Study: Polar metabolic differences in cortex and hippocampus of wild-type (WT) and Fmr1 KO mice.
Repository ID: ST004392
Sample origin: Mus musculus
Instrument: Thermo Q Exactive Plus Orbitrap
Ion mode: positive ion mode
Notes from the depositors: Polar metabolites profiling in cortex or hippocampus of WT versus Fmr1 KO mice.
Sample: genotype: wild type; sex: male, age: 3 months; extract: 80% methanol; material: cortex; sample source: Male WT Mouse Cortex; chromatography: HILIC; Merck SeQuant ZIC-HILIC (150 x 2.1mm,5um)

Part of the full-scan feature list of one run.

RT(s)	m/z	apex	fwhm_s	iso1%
595	705.938	1.6e5	13	-
595	131.118	1.4e5	44	-
596	90.055	7.0e5	9	-
596	828.590	2.5e5	17	-
596	129.066	1.4e5	9	-
597	621.819	3.9e5	16	-
597	828.755	2.1e5	27	-
599	104.117	2.4e5	20	-
599	152.071	1.4e5	41	-
600	104.101	4.6e5	14	-
600	243.026	1.9e5	31	-
600	273.037	1.6e5	13	-
602	621.944	2.7e5	13	-
602	227.115	1.7e5	17	-
603	562.154	4.1e5	16	-
603	104.114	3.8e5	23	-
603	303.047	2.4e5	19	-
603	772.791	2.1e5	11	-
603	198.097	2.0e5	16	-
603	308.084	2.0e5	27	-
603	933.776	1.8e5	13	-
603	212.091	1.5e5	27	-
605	621.193	7.0e5	46	73
605	484.117	3.7e5	20	-
605	529.971	3.1e5	20	-
605	621.068	3.0e5	39	-
605	482.198	1.6e5	13	-
605	244.067	1.6e5	10	-
605	148.097	1.4e5	14	-
605	284.197	9.7e4	44	-
606	214.091	5.2e5	124	-
606	828.422	4.3e5	37	-
606	191.066	2.7e5	16	-
606	237.164	1.6e5	134	-
606	247.048	1.1e5	16	-
607	710.649	4.4e5	7	-
607	584.089	3.7e5	21	-
607	122.081	3.0e5	128	-
607	988.411	2.0e5	10	-
607	228.232	1.8e5	139	-
607	129.055	1.6e5	88	-
607	589.043	1.2e5	9	-
609	104.096	5.2e5	10	-
609	104.119	4.6e5	10	-
609	744.082	3.6e5	26	-
609	654.061	3.0e5	21	-
609	104.095	2.4e5	21	-
609	176.038	2.2e5	14	-
609	163.112	2.2e5	160	-
609	372.544	1.6e5	21	-
610	265.112	3.7e5	36	-
610	452.151	2.7e5	16	-
610	446.117	2.6e5	11	-
610	104.073	2.1e5	17	-
612	828.088	4.7e5	39	-
612	827.921	3.6e5	14	164
613	104.118	5.6e5	10	-
613	104.098	3.5e5	6	-
613	122.071	1.8e5	43	-
615	538.083	1.7e5	17	-
616	185.111	4.7e5	9	-
616	215.154	3.7e5	10	-
616	205.118	2.1e5	14	-
616	745.084	1.6e5	13	-
616	200.201	1.3e5	134	-
617	668.155	3.6e5	20	-
617	933.719	2.5e5	14	-
617	346.126	1.6e5	17	-
617	442.042	1.5e5	19	-
617	214.099	8.8e4	49	-
619	727.123	5.3e5	14	37
619	386.047	4.6e5	20	-
619	344.057	1.7e5	24	-
619	135.030	1.6e5	23	-
619	107.049	1.5e5	155	-
620	408.161	5.2e5	23	-
620	96.081	2.0e5	166	-
620	284.053	1.7e5	23	-
620	988.880	1.3e5	10	-
622	427.095	3.1e5	21	-
622	194.085	1.9e5	128	-
622	375.114	1.6e5	22	-
622	225.131	1.5e5	56	-
622	392.166	1.2e5	10	-
622	127.039	1.1e5	16	-
622	404.202	9.9e4	13	-
623	284.197	1.3e5	52	-
623	97.076	1.3e5	58	-
625	243.074	6.6e5	19	-
625	632.173	4.7e5	20	-
625	241.082	3.9e5	23	-
625	537.099	2.6e5	23	-
625	202.180	1.6e5	147	-
625	145.097	1.5e5	20	-
625	85.048	1.4e5	17	-
625	136.039	1.4e5	26	-
625	652.257	1.3e5	13	-
625	239.149	1.2e5	72	-
625	130.086	1.2e5	26	-
625	280.162	1.0e5	55	-
626	269.077	4.9e5	21	-
626	581.193	1.9e5	19	-
626	245.077	1.7e5	22	-
626	206.152	1.6e5	20	-
626	128.071	1.5e5	34	-
626	884.681	1.4e5	9	-
626	195.076	1.2e5	11	-
627	187.000	3.0e5	19	-
627	404.025	1.8e5	20	-
627	140.995	1.8e5	17	-
627	129.055	1.5e5	68	-
627	278.063	1.4e5	16	-
627	260.076	1.2e5	22	-
629	276.196	2.4e5	150	-
629	269.211	1.1e5	72	-
629	484.276	1.1e5	10	-
629	109.029	9.4e4	22	-
630	151.096	1.7e5	124	-
630	667.082	1.1e5	19	-
630	176.961	1.0e5	59	-
630	70.066	9.4e4	70	-
632	262.139	1.8e5	14	-
632	299.085	1.3e5	13	-
633	306.094	1.7e5	13	-
633	152.071	8.8e4	44	-
635	283.019	2.6e5	25	-
635	336.140	1.6e5	19	-
635	171.138	8.1e4	60	-
636	119.090	3.0e5	139	-
636	291.082	2.4e5	17	-
636	352.135	1.3e5	9	-
636	205.086	8.8e4	58	-
636	313.064	8.3e4	9	-
638	75.100	1.9e5	125	-
638	884.736	1.9e5	12	-
638	290.146	1.5e5	16	-
638	141.139	8.2e4	31	-
638	262.092	7.7e4	12	-
638	124.087	7.2e4	22	-
639	190.107	1.4e5	115	-
639	932.832	1.3e5	12	-
639	284.961	8.1e4	10	-
639	132.089	8.1e4	44	-
639	987.699	8.1e4	12	-
639	95.086	7.0e4	9	-
640	377.001	2.1e5	17	-
640	102.092	1.5e5	80	-
640	776.081	8.8e4	12	-
640	520.099	8.3e4	15	-
640	118.123	8.0e4	32	-
640	113.000	7.6e4	7	-
642	301.152	2.0e5	20	-
642	89.060	8.6e4	58	-
642	116.107	7.2e4	25	-
642	286.958	7.2e4	39	-
642	128.107	6.7e4	28	-
643	162.112	4.1e5	10	-
643	101.060	1.1e5	71	-
643	102.128	1.1e5	65	-
643	987.645	7.1e4	10	-
645	373.321	8.8e4	12	-
645	400.077	6.7e4	7	-
646	308.082	3.5e5	19	-
646	233.059	6.4e4	32	-
648	194.118	2.7e5	159	-
648	671.074	7.6e4	10	-
649	635.141	7.1e5	22	27
649	238.038	5.4e5	17	-
649	484.116	2.3e5	20	-
649	669.078	1.2e5	25	-
649	95.061	9.0e4	41	-
649	355.074	8.9e4	17	-
649	657.149	8.1e4	15	-
649	112.112	7.6e4	41	-
651	689.125	8.8e4	9	-
651	107.071	7.9e4	44	-
651	248.076	7.6e4	15	-
651	120.081	7.0e4	26	-
651	147.065	6.5e4	15	-
652	651.114	1.2e5	19	-
652	259.092	1.2e5	10	-
652	168.990	9.5e4	17	-
652	613.179	9.4e4	17	-
652	324.217	7.5e4	13	-
654	166.086	7.1e4	22	-
655	90.092	2.1e5	148	-
655	308.020	1.0e5	15	-
655	76.076	1.0e5	26	-
655	213.160	8.6e4	29	-
655	98.097	6.1e4	15	-
655	95.086	6.0e4	15	-
656	375.223	3.6e5	15	-
656	129.102	1.1e5	81	-
656	590.089	9.2e4	13	-
656	310.096	8.7e4	33	-
656	178.035	6.8e4	20	-
658	263.087	6.9e5	17	-
658	188.116	4.5e5	17	20
658	259.021	1.3e5	19	-
658	114.111	1.1e5	70	-
